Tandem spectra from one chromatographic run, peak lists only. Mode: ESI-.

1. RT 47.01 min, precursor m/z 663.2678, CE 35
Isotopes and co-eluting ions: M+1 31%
MAIN PEAKS (> 25 %):
631.268	587.341
OTHER PEAKS (≤ 25 %):
645.242	569.298	613.311	641.364

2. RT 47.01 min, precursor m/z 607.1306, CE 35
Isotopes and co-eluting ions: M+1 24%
MAIN PEAKS (> 25 %):
546.931	412.947	589.267	563.303
OTHER PEAKS (≤ 25 %):
545.367	197.052	408.966	590.362	261.075	564.347	548.017	265.073	193.091	451.295	371.124	502.941

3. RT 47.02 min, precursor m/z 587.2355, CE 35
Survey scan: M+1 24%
MAIN PEAKS (> 25 %):
352.946	569.281	334.752	543.009
OTHER PEAKS (≤ 25 %):
233.063	527.246	541.210	465.284	549.354	301.153	393.277	191.133	557.452	539.068	446.432

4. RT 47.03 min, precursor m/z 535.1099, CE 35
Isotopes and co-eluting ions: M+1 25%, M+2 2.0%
MAIN PEAKS (> 25 %):
341.086	367.076	342.124	368.136
OTHER PEAKS (≤ 25 %):
359.083	172.994	297.068	193.149	517.043

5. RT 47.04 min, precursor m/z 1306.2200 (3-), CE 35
MAIN PEAKS (> 25 %):
1285.792	1980.053	1274.745	1283.652	1174.004	1277.402	1107.759	1263.054	975.713
OTHER PEAKS (≤ 25 %):
1834.008	1275.886	1189.575	1101.322	1964.045	1261.490	1076.210	1972.389	1982.052	1997.919	1984.221	1923.524	1263.783	1948.635	741.514	680.232

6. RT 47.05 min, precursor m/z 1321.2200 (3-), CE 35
MAIN PEAKS (> 25 %):
1970.278
OTHER PEAKS (≤ 25 %):
1964.899

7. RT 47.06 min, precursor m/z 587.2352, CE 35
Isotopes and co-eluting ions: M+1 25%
MAIN PEAKS (> 25 %):
353.093	335.008	569.393	542.842
OTHER PEAKS (≤ 25 %):
232.871	446.505	327.101	572.445	568.788	557.576	541.132	442.357	334.290	527.419	274.808	443.504	465.297

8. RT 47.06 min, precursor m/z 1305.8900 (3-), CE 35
MAIN PEAKS (> 25 %):
1995.606	1990.292	1285.919
OTHER PEAKS (≤ 25 %):
1983.465	1272.411	717.285	1278.910

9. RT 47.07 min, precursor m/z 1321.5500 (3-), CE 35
MAIN PEAKS (> 25 %):
1910.010	1303.418	895.637	1235.765	1276.669	913.627	741.460	1234.202
OTHER PEAKS (≤ 25 %):
1163.688	466.272	1286.389	716.262	1219.562	1158.448	1153.313	1267.673	1800.813	1977.054	849.612	1038.525	1207.401	1974.531	1941.342	1099.376	932.204	869.173	1056.220	997.327	1304.304	1996.258	1943.662	1930.981	867.538	1979.022

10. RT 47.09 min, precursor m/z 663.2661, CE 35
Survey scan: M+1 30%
MAIN PEAKS (> 25 %):
631.276	587.370	632.279	588.380
OTHER PEAKS (≤ 25 %):
645.248	646.295	613.276	569.309	570.385	545.304

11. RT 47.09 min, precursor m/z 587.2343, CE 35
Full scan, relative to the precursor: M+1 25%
MAIN PEAKS (> 25 %):
353.077	334.997	569.339	543.145	232.799
OTHER PEAKS (≤ 25 %):
542.500	352.379	334.381	527.401	557.288	447.316	274.853	446.341

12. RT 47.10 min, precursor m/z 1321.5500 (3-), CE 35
MAIN PEAKS (> 25 %):
1298.555	1303.450	1993.667	1050.573	1953.208	524.205	1258.451
OTHER PEAKS (≤ 25 %):
1232.560	1159.477	1236.638	752.405	1105.625	716.518	1136.654	973.319	1999.432	1175.812	997.547	983.223	1955.206	587.485	1205.504	1897.185	1049.322	1996.240	1216.321

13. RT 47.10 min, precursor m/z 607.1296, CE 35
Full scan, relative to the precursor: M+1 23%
MAIN PEAKS (> 25 %):
589.297	547.030	563.322	545.345	412.974	590.279	546.420
OTHER PEAKS (≤ 25 %):
564.283	197.088	451.259	452.268	409.086	533.381	261.194	193.042	502.977	577.327	407.236	265.152	217.167	408.396	431.117	389.348

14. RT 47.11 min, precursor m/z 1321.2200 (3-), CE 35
MAIN PEAKS (> 25 %):
1962.465
OTHER PEAKS (≤ 25 %):
1188.393	912.853	1278.670	968.465

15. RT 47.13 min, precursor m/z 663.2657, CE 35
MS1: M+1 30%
MAIN PEAKS (> 25 %):
631.286	587.396	632.270	588.442
OTHER PEAKS (≤ 25 %):
645.256	569.359	613.298	646.243	570.394

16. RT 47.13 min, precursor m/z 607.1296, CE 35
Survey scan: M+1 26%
MAIN PEAKS (> 25 %):
589.286	547.021	563.329	545.314	412.985	590.317
OTHER PEAKS (≤ 25 %):
546.347	564.320	451.234	197.030	452.345	409.052	261.185	533.339	577.323	503.036	193.164	214.946

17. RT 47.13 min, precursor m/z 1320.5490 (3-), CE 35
MAIN PEAKS (> 25 %):
1985.344	1170.007	1290.292	968.879	1303.658	1287.640	1135.562	869.447	590.538	911.616
OTHER PEAKS (≤ 25 %):
1158.375	1911.403	1214.551	431.263	1997.369	1137.402	548.469	1973.102	1065.352	1920.706	904.472	1140.256	1203.728	905.189	1960.873	1176.491	860.333	947.925	419.428	1297.762	1159.570	768.572	895.252	867.409

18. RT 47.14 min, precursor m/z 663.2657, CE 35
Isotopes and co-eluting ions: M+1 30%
MAIN PEAKS (> 25 %):
633.304	589.360
OTHER PEAKS (≤ 25 %):
588.628	632.398	647.303	571.350	587.318	615.288

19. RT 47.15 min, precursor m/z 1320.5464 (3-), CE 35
MAIN PEAKS (> 25 %):
1289.703	1281.626	1302.541	1232.392	1158.445	1988.371
OTHER PEAKS (≤ 25 %):
1440.620	933.306	996.385	870.174	895.448	428.384	1049.281	1989.522	969.286	912.091	1276.631	1138.237	1977.262	1066.639	1951.898	1930.053	1083.940	1108.495	1156.958	1072.322	1945.632	1571.014	1971.471

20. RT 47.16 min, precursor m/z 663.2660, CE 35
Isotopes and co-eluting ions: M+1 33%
MAIN PEAKS (> 25 %):
631.311	587.412	632.239	588.368
OTHER PEAKS (≤ 25 %):
645.268	569.375	613.282	646.364	545.368

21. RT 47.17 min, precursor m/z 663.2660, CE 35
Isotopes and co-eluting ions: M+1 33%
MAIN PEAKS (> 25 %):
632.220	588.400	633.289
OTHER PEAKS (≤ 25 %):
589.370	646.243	587.585	614.213	570.386

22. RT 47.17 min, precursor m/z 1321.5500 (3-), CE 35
MAIN PEAKS (> 25 %):
869.436	913.343	1206.370	1903.989	1136.326	1984.990	1233.457	1958.521	1152.245	1165.536	1159.486	1976.076	717.155
OTHER PEAKS (≤ 25 %):
1980.560	773.192	1065.360	1991.247	1276.391	1849.405	1830.288

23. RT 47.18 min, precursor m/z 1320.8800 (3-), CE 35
MAIN PEAKS (> 25 %):
1984.329

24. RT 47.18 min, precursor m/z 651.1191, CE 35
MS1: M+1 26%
MAIN PEAKS (> 25 %):
607.270	412.843	590.940	563.187	265.106	489.265	453.002	606.161	305.114	369.042
OTHER PEAKS (≤ 25 %):
619.158	605.423	627.220	621.247	632.311	407.220	623.145	408.926	543.267	297.071	591.671	429.146	364.928	505.401	461.233	269.960	547.317	503.155	279.071	579.440	367.088	546.493	633.086	371.040	324.083	245.213

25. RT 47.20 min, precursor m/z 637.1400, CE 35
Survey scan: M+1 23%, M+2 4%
MAIN PEAKS (> 25 %):
576.940	438.936	223.095
OTHER PEAKS (≤ 25 %):
413.039	265.144	291.143	308.979	196.980	371.151	394.980	431.109	353.196	237.064

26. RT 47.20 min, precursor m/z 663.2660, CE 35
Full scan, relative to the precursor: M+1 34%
MAIN PEAKS (> 25 %):
633.329	589.327	632.505	588.409
OTHER PEAKS (≤ 25 %):
647.407	571.383	587.375	615.267	631.461	646.539	547.391

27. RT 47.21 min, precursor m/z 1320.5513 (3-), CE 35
MAIN PEAKS (> 25 %):
911.577	1078.454	1246.704	1117.394	1176.438	1984.325	1772.830	1960.389	1967.027	886.404	1206.599	1305.216	1759.773	912.468	1839.095	1273.821
OTHER PEAKS (≤ 25 %):
906.052	1297.761	1140.586	1539.683	1945.692	1302.577	1929.895

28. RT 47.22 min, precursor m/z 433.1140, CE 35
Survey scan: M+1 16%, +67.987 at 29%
MAIN PEAKS (> 25 %):
271.086
OTHER PEAKS (≤ 25 %):
270.216	269.108	268.154

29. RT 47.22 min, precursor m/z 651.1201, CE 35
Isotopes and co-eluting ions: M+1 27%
MAIN PEAKS (> 25 %):
606.945	412.969	627.609	623.285	591.110
OTHER PEAKS (≤ 25 %):
521.219	453.208	632.552	503.472	308.886	452.551	488.518	546.784	547.434	633.414	265.164	236.915	516.605	620.586	305.174	369.214	563.153	501.246	193.000	421.101	333.312	278.702	628.487	197.181	251.037	459.071	631.325	494.973	409.287	590.256	412.335

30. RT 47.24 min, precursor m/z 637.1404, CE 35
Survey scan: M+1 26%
MAIN PEAKS (> 25 %):
577.034	438.955	223.094	412.969
OTHER PEAKS (≤ 25 %):
265.192	309.059	291.102	197.090	371.059	431.157	237.124	353.232	247.182	379.075	394.946

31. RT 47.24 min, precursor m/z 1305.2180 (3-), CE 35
MAIN PEAKS (> 25 %):
1073.420	811.479	1286.301	916.464	1285.638	1993.186	1288.483	1143.320	1896.801	641.548	974.062	1272.490	1988.562
OTHER PEAKS (≤ 25 %):
1685.728	1984.823	1882.355	1263.471	1921.887	1770.056	1976.526	498.929	821.105	665.263

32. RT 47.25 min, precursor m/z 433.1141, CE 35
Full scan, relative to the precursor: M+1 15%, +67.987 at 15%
MAIN PEAKS (> 25 %):
271.127
OTHER PEAKS (≤ 25 %):
269.064

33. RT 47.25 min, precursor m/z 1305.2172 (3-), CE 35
MAIN PEAKS (> 25 %):
1972.145	1285.980	1963.219
OTHER PEAKS (≤ 25 %):
1770.014	1999.141	1939.810	1274.597	1281.895	1079.499	1956.864	1989.130	1918.821	796.121	1284.041	1908.469	1288.789	741.685	844.032	638.006	1977.575	1261.688	1107.385	717.572	976.217	904.408	551.478	1059.400	516.384	1266.074	1951.379

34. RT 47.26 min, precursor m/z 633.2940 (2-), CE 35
MAIN PEAKS (> 25 %):
615.411	589.393	610.403
OTHER PEAKS (≤ 25 %):
614.308	588.350	597.329	571.438	552.591	1105.547	603.428	587.173	601.413	557.386	492.381	1103.644

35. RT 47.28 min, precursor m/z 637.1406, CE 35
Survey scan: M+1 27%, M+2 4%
MAIN PEAKS (> 25 %):
576.990	438.905	223.092	412.979
OTHER PEAKS (≤ 25 %):
265.126	291.136	197.093	309.072	371.075	353.133	431.123	395.071	379.081	237.190	208.097	214.977	532.915

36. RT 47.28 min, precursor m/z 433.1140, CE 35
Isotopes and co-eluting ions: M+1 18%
MAIN PEAKS (> 25 %):
271.119

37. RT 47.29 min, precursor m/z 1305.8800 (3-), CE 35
MAIN PEAKS (> 25 %):
1956.503
OTHER PEAKS (≤ 25 %):
1998.657	1285.895	1284.045	1288.744	1272.668	1972.656	1287.881

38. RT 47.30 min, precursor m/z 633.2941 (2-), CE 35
MAIN PEAKS (> 25 %):
615.421	610.469	589.402
OTHER PEAKS (≤ 25 %):
614.498	597.378	571.320	587.231	1104.913	603.402	601.244	588.387	552.075	1059.604	552.778	613.237	616.399

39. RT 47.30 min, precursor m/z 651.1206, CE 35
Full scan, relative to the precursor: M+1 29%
MAIN PEAKS (> 25 %):
591.162	413.000	607.268	627.409	632.315	623.215	265.120	452.935	606.588
OTHER PEAKS (≤ 25 %):
349.078	503.585	368.999	193.066	608.231	305.132	626.302	619.487	427.275	443.280	367.119	197.034	210.839	633.229	393.169	264.030	613.314	590.450	620.685	279.276	459.051	562.909	394.932	560.948	307.323	327.300	547.086

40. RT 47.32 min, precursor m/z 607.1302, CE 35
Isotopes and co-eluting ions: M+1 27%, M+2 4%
MAIN PEAKS (> 25 %):
546.999	408.980	413.073
OTHER PEAKS (≤ 25 %):
193.018	589.325	197.046	545.396	563.278	265.071	261.136	503.003	309.107	431.103	353.142	349.134	217.072

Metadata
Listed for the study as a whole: food metagenome, blank sample
Instrument: LTQ-FT (Thermo Fisher Scientific)
Sample: organism: food metagenome; food: Tofu
Title: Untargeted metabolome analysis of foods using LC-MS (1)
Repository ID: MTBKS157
